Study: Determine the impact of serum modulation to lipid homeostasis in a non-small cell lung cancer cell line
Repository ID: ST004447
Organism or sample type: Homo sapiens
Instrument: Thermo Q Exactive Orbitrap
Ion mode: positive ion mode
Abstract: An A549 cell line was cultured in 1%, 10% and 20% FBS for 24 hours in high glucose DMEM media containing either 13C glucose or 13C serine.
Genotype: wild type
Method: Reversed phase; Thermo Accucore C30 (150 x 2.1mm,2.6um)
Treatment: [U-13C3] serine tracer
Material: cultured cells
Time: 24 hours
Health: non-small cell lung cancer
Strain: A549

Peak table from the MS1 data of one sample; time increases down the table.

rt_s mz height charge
1382 844.738 5.6e5 -
1382 661.660 8.3e4 -
1383 901.723 6.2e5 1
1383 849.694 1.1e5 -
1384 875.708 3.2e5 1
1384 917.699 1.7e5 1
1384 891.683 9.6e4 -
1386 762.603 1.9e5 -
1386 939.740 1.5e5 1
1386 1029.788 8.9e4 -
1386 913.725 2.0e5 -
1386 575.501 1.4e5 -
1387 1027.844 9.4e4 -
1387 842.670 1.2e5 -
1387 816.656 1.2e5 -
1387 520.395 8.7e4 -
1388 1003.771 2.5e5 1
1388 801.684 1.0e5 -
1389 521.455 1.3e5 -
1389 550.491 1.1e5 -
1389 763.606 1.1e5 -
1389 1019.745 9.0e4 -
1389 882.754 3.8e5 1
1389 914.729 1.3e5 -
1390 977.756 2.2e5 -
1390 815.652 1.7e5 -
1390 996.801 4.8e5 1
1390 826.697 4.7e5 1
1390 841.668 2.1e5 -
1390 951.812 1.7e5 -
1390 523.471 1.6e5 -
1390 495.441 9.2e4 -
1391 773.662 3.3e5 1
1391 823.749 1.8e5 -
1391 547.471 9.9e4 -
1391 928.743 3.9e5 -
1391 549.487 2.1e5 -
1391 858.754 1.9e5 1
1391 943.714 1.8e5 -
1391 978.759 1.7e5 -
1391 1055.796 1.4e5 1
1391 797.741 1.1e5 -
1392 852.713 2.8e5 -
1392 1054.796 8.1e4 -
1393 875.784 1.2e5 -
1393 868.687 8.7e4 -
1394 944.717 9.8e4 -
1394 851.709 4.9e5 -
1395 853.715 1.1e5 -
1395 875.708 1.1e5 1
1396 867.683 1.2e5 -
1397 1029.786 1.1e5 1
1397 652.186 8.6e4 -
1398 810.754 1.1e5 1
1398 561.560 9.0e4 -
1398 393.297 8.3e4 -
1399 752.712 6.7e5 1
1399 757.667 2.0e5 1
1399 732.654 1.0e5 -
1399 384.193 8.9e4 -
1400 691.658 8.6e4 -
1400 369.428 8.5e4 -
1400 726.696 7.2e5 1
1400 453.429 1.1e5 -
1400 337.075 9.6e4 -
1401 986.815 2.4e5 1
1401 731.652 2.3e5 -
1402 411.093 8.6e4 -
1402 787.678 8.4e4 -
1402 960.800 2.4e5 1
1402 1091.304 9.0e4 2
1403 1050.847 5.6e5 1
1404 977.756 1.2e5 -
1404 1005.786 1.2e5 1
1404 549.415 9.6e4 -
1404 616.463 6.3e5 -
1404 586.307 3.0e5 -
1404 249.133 1.7e5 -
1404 915.740 1.2e5 1
1404 518.497 8.1e4 -
1405 969.729 6.6e5 1
1405 848.630 1.7e5 -
1405 367.269 1.5e5 -
1405 603.534 1.4e5 -
1405 656.618 9.8e4 -
1405 578.437 8.8e4 -
1405 884.769 3.5e5 1
1405 862.776 2.1e5 -
1405 928.772 1.5e5 -
1405 698.358 1.4e5 -
1406 979.771 2.0e5 -
1406 649.517 1.4e5 -
1406 905.758 1.0e5 -
1406 438.306 1.0e5 -
1406 1012.717 8.3e4 -
1407 839.708 2.1e5 1
1407 985.697 1.1e5 1
1407 577.517 3.5e5 1
1407 818.427 2.6e5 -
1407 705.581 1.4e5 -
1407 683.599 1.4e5 -
1407 850.250 1.4e5 -
1407 929.777 1.1e5 -
1407 357.066 1.1e5 -
1407 1061.832 1.1e5 1
1407 1058.294 9.1e4 -
1407 380.263 9.0e4 -
1408 861.772 5.5e5 -
1408 851.251 1.2e5 -
1408 686.181 9.9e4 -
1408 251.149 9.1e4 -
1408 815.700 8.3e4 -
1408 491.373 8.1e4 -
1409 688.586 1.2e5 -
1409 998.286 9.2e4 1
1409 587.310 9.0e4 -
1409 834.698 6.2e5 1
1409 954.789 4.4e5 1
1409 556.534 2.4e5 1
1409 980.774 1.4e5 -
1409 403.232 1.1e5 -
1409 617.633 1.0e5 -
1409 738.602 9.8e4 -
1409 300.061 9.0e4 -
1409 852.248 8.7e4 -
1409 984.274 8.7e4 -
1410 551.502 1.8e5 -
1410 1132.312 1.5e5 -
1410 947.862 1.5e5 -
1410 623.502 1.4e5 1
1410 746.520 9.0e4 -
1411 917.698 4.8e5 1
1411 877.724 3.0e5 1
1411 787.678 1.1e5 1
1411 817.719 9.5e4 -
1412 839.785 1.1e5 1
1412 1026.847 5.7e5 1
1412 1129.313 3.9e5 2
1412 760.462 9.3e4 -
1412 849.633 8.2e4 -
1413 1128.814 1.6e5 -
1413 865.724 1.2e5 -
1413 1131.813 1.1e5 -
1416 736.752 1.1e5 -
1416 825.773 8.2e4 -
1418 520.395 8.3e4 -
1418 417.729 2.5e5 -
1418 1005.787 1.1e5 1
1422 1166.324 2.8e5 2
1422 799.758 1.0e5 -
1422 928.812 1.3e5 -
1422 980.855 9.5e4 -
1423 945.729 4.4e5 1
1423 886.785 4.9e5 1
1424 1165.824 1.8e5 -
1424 1168.823 1.5e5 -
1424 962.815 6.6e5 1
1424 956.805 3.9e5 1
1424 882.750 8.7e4 -
1425 903.817 2.7e5 1
1425 1169.321 8.8e4 -
1426 919.714 2.4e5 1
1426 778.229 1.2e5 -
1426 688.586 1.1e5 -
1426 1013.832 1.0e5 1
1426 788.616 8.5e4 -
1427 895.714 3.2e5 1
1427 603.534 2.6e5 1
1427 1078.877 2.2e5 1
1427 987.818 1.8e5 -
1427 283.169 9.7e4 -
1427 870.701 4.7e5 1
1427 988.829 2.1e5 1
1428 941.755 1.7e5 1
1428 911.683 9.0e4 -
1428 313.179 8.6e4 -
1429 902.757 1.6e5 -
1429 332.331 9.2e4 -
1429 912.686 9.1e4 -
1429 577.518 7.1e5 1
1429 981.786 5.1e5 1
1429 878.806 2.6e5 -
1429 928.772 1.5e5 -
1429 998.765 1.3e5 -
1429 482.153 1.0e5 -
1429 271.115 9.4e4 -
1430 1052.862 5.2e5 1
1430 575.501 4.5e5 1
1430 852.787 1.5e5 -
1430 961.802 1.5e5 -
1430 956.846 1.1e5 1
1430 575.257 8.3e4 -
1430 843.683 6.4e5 1
1431 912.800 6.5e5 1
1431 972.749 2.3e5 1
1431 997.762 1.5e5 -
1431 906.790 1.2e5 -
1431 1005.865 1.2e5 -
1431 587.310 9.6e4 -
1431 596.290 8.1e4 -
